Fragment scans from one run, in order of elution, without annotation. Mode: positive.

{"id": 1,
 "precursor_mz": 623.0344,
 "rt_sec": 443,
 "mzs": [186.9677,287.9493,331.9530,349.9564,371.9641,433.9807,455.9867,477.9839,540.0071,623.0292],
 "intensities": [346,223,234,244,386,223,335,745,904,999]}

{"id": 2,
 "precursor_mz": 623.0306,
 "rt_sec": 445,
 "mzs": [133.0966,290.9252,391.9307,393.9696,413.9799,477.9889,540.0059,541.0049,558.0132,623.0320],
 "intensities": [184,204,226,206,279,237,692,318,377,999]}

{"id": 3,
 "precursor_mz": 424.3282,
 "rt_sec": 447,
 "mzs": [165.0103,177.1399,237.1472,242.2791,267.1718,308.0064,324.3262,325.3232,325.3595,402.3532],
 "intensities": [123,123,91,135,101,125,999,125,108,133]}

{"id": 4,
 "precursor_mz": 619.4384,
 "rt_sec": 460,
 "mzs": [98.9801,126.0018,373.9670,394.9651,455.9930,475.9883,479.0071,540.0050,558.0071,619.4354],
 "intensities": [154,144,142,165,174,170,154,584,263,999]}

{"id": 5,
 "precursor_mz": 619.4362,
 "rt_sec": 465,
 "mzs": [224.0598,331.9589,333.9655,371.9796,372.0448,413.9744,477.9816,540.0076,558.0243,619.4382],
 "intensities": [149,200,198,175,157,154,252,401,175,999]}

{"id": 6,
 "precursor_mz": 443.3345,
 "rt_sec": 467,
 "mzs": [124.9866,205.1934,268.9590,283.2642,325.1589,340.3179,341.3235,436.4194,441.4127,443.3385],
 "intensities": [115,127,136,284,112,210,199,136,106,999]}

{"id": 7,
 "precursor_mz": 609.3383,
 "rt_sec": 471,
 "mzs": [203.1027,229.1283,253.1264,349.2906,353.2771,356.9106,381.7886,451.0529,569.1167,609.3370],
 "intensities": [74,97,75,78,75,106,78,74,83,999]}

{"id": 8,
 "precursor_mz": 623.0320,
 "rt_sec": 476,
 "mzs": [264.2712,321.2580,331.9511,393.9588,477.9897,478.9924,540.0086,558.0160,621.3756,623.0304],
 "intensities": [533,448,460,999,497,448,714,787,436,999]}

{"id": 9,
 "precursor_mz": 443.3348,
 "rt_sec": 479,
 "mzs": [81.0698,97.0302,97.0634,164.9185,166.0718,231.0042,277.1441,350.7939,440.4235,443.3344],
 "intensities": [146,119,111,150,109,135,129,135,152,999]}

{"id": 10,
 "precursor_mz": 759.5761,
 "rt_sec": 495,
 "mzs": [119.1602,125.0021,136.0598,149.1357,166.0588,184.0736,519.2661,615.5674,620.5687,662.6145],
 "intensities": [89,100,91,91,105,999,136,89,87,140]}

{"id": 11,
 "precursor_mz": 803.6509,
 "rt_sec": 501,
 "mzs": [124.9998,184.0743,185.0747,247.0501,265.2450,353.2473,390.1537,473.1564,606.5453,795.2884],
 "intensities": [121,999,108,113,119,95,95,104,99,115]}

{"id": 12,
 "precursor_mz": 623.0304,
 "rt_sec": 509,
 "mzs": [175.0374,208.9633,264.2683,287.9424,455.9842,476.0076,477.9917,540.0084,558.0201,623.0302],
 "intensities": [275,315,284,320,369,360,333,533,284,999]}

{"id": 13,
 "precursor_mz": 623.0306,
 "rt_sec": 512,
 "mzs": [193.1457,306.9781,307.1035,354.9572,393.9585,416.9492,477.9909,518.0130,540.0014,623.0302],
 "intensities": [540,452,465,446,540,459,496,459,898,999]}

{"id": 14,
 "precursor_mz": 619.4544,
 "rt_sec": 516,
 "mzs": [166.0231,207.1201,252.2738,264.2798,335.9358,516.5079,540.0063,604.5703,604.6061,604.7170],
 "intensities": [607,471,639,999,464,496,616,551,679,480]}

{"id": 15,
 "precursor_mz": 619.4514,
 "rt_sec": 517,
 "mzs": [117.0938,119.0843,157.1221,166.1280,184.0665,210.1029,264.2719,277.1357,283.3031,586.5895],
 "intensities": [999,482,723,432,439,439,900,581,545,545]}

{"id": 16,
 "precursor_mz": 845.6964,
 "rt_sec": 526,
 "mzs": [101.0977,116.0797,184.0743,185.0728,236.8872,261.9631,283.8422,659.5756,661.6104,662.6167],
 "intensities": [151,148,999,164,133,142,142,131,286,133]}

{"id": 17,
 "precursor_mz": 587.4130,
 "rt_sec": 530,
 "mzs": [47.0434,173.1152,181.1092,293.2423,295.1961,302.9790,384.2011,388.2404,419.2580,587.4114],
 "intensities": [139,135,156,146,137,149,144,151,149,999]}

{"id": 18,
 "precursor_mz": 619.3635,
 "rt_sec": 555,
 "mzs": [253.2755,264.2656,265.2714,282.2805,455.9882,477.9973,515.1442,540.0071,617.4651,619.3633],
 "intensities": [373,999,578,502,502,637,383,772,405,486]}

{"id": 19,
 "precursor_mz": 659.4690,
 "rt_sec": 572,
 "mzs": [87.0455,107.9639,162.0233,175.1320,230.1494,285.8211,495.2596,607.3860,656.4487,659.4671],
 "intensities": [164,154,188,147,164,140,145,166,147,999]}

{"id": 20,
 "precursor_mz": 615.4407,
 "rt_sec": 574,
 "mzs": [87.0465,101.0693,115.0751,117.0517,174.0368,242.2805,255.2340,302.7988,569.1216,615.4412],
 "intensities": [113,105,134,103,107,99,111,144,140,999]}

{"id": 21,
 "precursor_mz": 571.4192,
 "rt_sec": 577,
 "mzs": [133.0851,177.1187,181.0797,247.1534,253.0413,285.2862,329.1770,347.1433,526.6126,571.4189],
 "intensities": [141,187,114,110,129,114,141,150,127,999]}

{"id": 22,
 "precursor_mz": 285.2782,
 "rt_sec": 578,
 "mzs": [79.0562,93.0593,130.0661,146.0597,147.0681,175.0628,186.0540,187.0699,188.0722,208.1278],
 "intensities": [112,105,133,230,169,415,999,135,312,114]}

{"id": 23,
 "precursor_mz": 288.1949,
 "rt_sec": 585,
 "mzs": [90.9772,175.0643,176.0687,186.0570,187.0585,188.0710,203.0973,219.0624,286.1769,288.1992],
 "intensities": [121,362,154,359,191,236,116,118,178,999]}

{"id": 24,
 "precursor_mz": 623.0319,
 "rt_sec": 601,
 "mzs": [115.0794,264.2682,282.2816,283.2815,353.9577,477.9884,540.0106,558.0048,621.0193,623.0345],
 "intensities": [203,999,345,254,190,476,856,183,169,451]}

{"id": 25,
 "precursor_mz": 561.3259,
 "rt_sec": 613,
 "mzs": [219.1738,281.2910,282.2799,299.3056,309.3264,310.3116,327.3327,559.3912,559.5028,561.3236],
 "intensities": [320,260,999,209,221,883,238,424,477,390]}

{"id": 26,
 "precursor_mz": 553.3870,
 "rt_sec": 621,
 "mzs": [133.0849,175.1266,290.0439,293.1770,296.2619,363.3230,550.6259,551.6312,551.6646,553.3854],
 "intensities": [138,159,180,142,170,149,999,422,357,406]}

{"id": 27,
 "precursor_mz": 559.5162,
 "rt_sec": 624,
 "mzs": [140.9016,181.1731,283.2559,307.1080,344.8060,363.1689,457.2843,515.3184,557.3651,559.5193],
 "intensities": [119,129,125,115,125,139,125,232,113,999]}

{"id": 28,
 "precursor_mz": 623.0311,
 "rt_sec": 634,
 "mzs": [111.0468,115.0774,264.2669,311.9479,351.9609,391.9782,455.9923,540.0070,558.0170,623.0280],
 "intensities": [290,427,949,297,305,423,309,907,294,999]}

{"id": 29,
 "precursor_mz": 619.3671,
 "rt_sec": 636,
 "mzs": [190.8956,226.2525,357.2160,362.3022,406.7760,459.0176,559.5168,615.5541,616.5790,619.3698],
 "intensities": [224,234,285,375,227,213,570,216,390,999]}

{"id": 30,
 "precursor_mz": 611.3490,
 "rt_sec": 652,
 "mzs": [87.0595,107.9660,263.1995,313.1820,314.1880,315.1778,553.3858,554.3965,555.3929,609.3465],
 "intensities": [89,75,136,999,283,182,522,260,90,239]}

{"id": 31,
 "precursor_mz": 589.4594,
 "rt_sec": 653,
 "mzs": [101.0694,124.0869,310.3059,313.1743,345.2069,459.3946,531.4155,553.3872,554.3920,587.5489],
 "intensities": [295,168,195,207,261,222,183,480,478,999]}

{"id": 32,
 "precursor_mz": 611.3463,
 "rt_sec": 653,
 "mzs": [259.1099,263.1983,313.1798,314.1843,315.1741,553.3881,554.3907,555.3942,556.3898,609.3204],
 "intensities": [94,91,999,422,110,548,352,144,131,152]}

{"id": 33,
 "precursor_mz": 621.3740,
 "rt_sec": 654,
 "mzs": [313.1795,314.1866,315.1809,477.9942,540.0092,553.3882,554.3920,555.3926,619.3625,619.5953],
 "intensities": [999,284,125,131,165,592,442,116,330,118]}

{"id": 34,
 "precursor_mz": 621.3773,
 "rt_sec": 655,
 "mzs": [263.2008,264.2749,292.9496,313.1812,393.9720,540.0042,553.3878,554.3896,555.3893,619.3716],
 "intensities": [276,139,126,999,245,139,741,261,161,528]}

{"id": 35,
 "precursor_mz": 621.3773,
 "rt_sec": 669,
 "mzs": [109.1114,178.0618,185.2010,264.2709,313.1797,540.0015,553.3843,618.5862,619.3659,619.4136],
 "intensities": [310,282,274,338,290,512,516,524,999,483]}

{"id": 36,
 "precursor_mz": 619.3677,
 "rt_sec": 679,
 "mzs": [264.2689,282.8246,326.1412,334.9521,396.9934,523.4511,539.9977,560.4434,602.0399,619.3664],
 "intensities": [362,234,254,262,242,230,439,242,286,999]}

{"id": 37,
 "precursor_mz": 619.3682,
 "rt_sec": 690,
 "mzs": [217.0897,252.2673,264.2680,265.2778,266.9217,279.2327,331.2086,559.5341,617.2705,619.3688],
 "intensities": [251,247,221,254,228,225,240,288,251,999]}

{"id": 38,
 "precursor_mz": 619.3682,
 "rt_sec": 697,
 "mzs": [158.9665,163.0012,282.2771,313.1929,369.0031,469.0498,474.9357,585.1103,617.4603,619.3678],
 "intensities": [300,293,270,222,240,225,225,229,357,999]}

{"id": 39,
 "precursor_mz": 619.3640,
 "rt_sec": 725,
 "mzs": [183.0612,188.0243,216.9286,264.2661,452.2938,469.3103,540.0062,555.4273,587.8467,619.3662],
 "intensities": [179,155,210,179,173,187,190,150,181,999]}

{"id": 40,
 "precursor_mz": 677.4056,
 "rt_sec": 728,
 "mzs": [252.2694,264.2642,282.2858,292.3190,310.3065,311.3142,336.9951,516.5686,567.3146,677.4047],
 "intensities": [147,132,152,137,132,149,159,132,144,999]}

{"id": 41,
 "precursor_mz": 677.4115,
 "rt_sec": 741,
 "mzs": [87.0478,129.9895,244.1754,292.3162,326.2751,344.9365,479.2787,490.0352,674.4773,677.4083],
 "intensities": [125,125,152,137,123,125,121,132,166,999]}

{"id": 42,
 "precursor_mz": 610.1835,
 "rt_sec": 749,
 "mzs": [167.0580,221.0854,239.0953,241.0911,281.0499,285.0062,299.0605,355.0701,356.0717,357.0675],
 "intensities": [173,190,287,198,224,282,188,999,327,238]}

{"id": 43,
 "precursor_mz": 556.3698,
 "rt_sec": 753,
 "mzs": [90.9788,133.0848,148.9411,167.0923,177.1102,184.8867,242.2892,327.1959,399.2160,406.1808],
 "intensities": [756,999,864,783,770,770,823,742,878,756]}

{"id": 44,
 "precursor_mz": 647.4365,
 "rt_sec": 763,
 "mzs": [96.0788,208.2485,252.2667,253.2627,264.2681,282.2804,363.2139,371.2465,632.6334,647.4296],
 "intensities": [95,88,220,118,999,158,81,84,93,294]}

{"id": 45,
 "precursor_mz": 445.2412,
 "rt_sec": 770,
 "mzs": [90.9771,96.9223,139.0742,191.1450,208.8885,264.0388,399.2376,399.2923,443.1384,445.2420],
 "intensities": [114,106,132,120,96,85,287,104,106,999]}

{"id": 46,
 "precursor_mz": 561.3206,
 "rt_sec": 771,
 "mzs": [409.0252,484.7346,513.5182,515.3203,516.3132,559.3262,559.3747,559.4755,559.5127,561.3202],
 "intensities": [101,95,113,228,168,111,590,97,366,999]}

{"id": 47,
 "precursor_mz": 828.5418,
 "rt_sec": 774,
 "mzs": [124.0890,163.1112,165.1138,166.0988,167.1049,168.1096,551.3435,685.4435,686.4405,688.4249],
 "intensities": [243,143,293,999,257,268,129,320,129,154]}

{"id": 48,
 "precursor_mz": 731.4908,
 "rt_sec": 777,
 "mzs": [167.1183,226.9500,431.4538,537.4420,685.4355,686.4387,687.4407,688.4454,689.4478,727.4677],
 "intensities": [37,33,39,32,75,999,834,201,42,52]}

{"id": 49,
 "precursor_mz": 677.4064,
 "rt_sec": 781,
 "mzs": [439.1996,495.2642,496.2677,551.3272,552.3284,607.3895,608.3954,663.4507,664.4578,677.4057],
 "intensities": [132,983,262,999,264,997,224,733,210,222]}

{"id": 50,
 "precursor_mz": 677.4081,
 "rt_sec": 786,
 "mzs": [439.2054,495.2665,496.2733,551.3276,552.3273,607.3917,608.3863,663.4564,664.4602,677.4088],
 "intensities": [119,804,252,999,414,827,226,622,182,298]}

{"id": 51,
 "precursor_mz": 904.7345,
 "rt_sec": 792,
 "mzs": [158.9638,216.9281,226.9489,240.1181,242.2825,243.2872,400.8284,564.8903,565.8403,608.3942],
 "intensities": [130,178,190,102,999,140,159,102,102,114]}

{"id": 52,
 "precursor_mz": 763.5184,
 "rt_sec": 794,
 "mzs": [86.1014,90.9771,101.0708,164.0081,184.0745,216.9209,226.9520,374.7294,376.7292,593.0217],
 "intensities": [228,123,252,141,999,165,123,123,123,129]}

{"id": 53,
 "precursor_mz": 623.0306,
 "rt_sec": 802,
 "mzs": [90.9769,125.9927,285.9483,351.9615,413.9678,416.0514,455.9825,475.9969,540.0052,623.0309],
 "intensities": [503,517,531,489,710,579,999,544,924,820]}

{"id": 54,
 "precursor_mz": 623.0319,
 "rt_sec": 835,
 "mzs": [311.9364,331.9541,353.9521,373.9612,455.9837,475.9906,477.9881,540.0048,558.0200,623.0305],
 "intensities": [121,121,164,201,256,176,124,464,351,999]}

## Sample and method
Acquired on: maXis
Run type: blank
Study: CF Strains ASM Media
Tags: Cystic Fibrosis, isolates, pathogen
Repository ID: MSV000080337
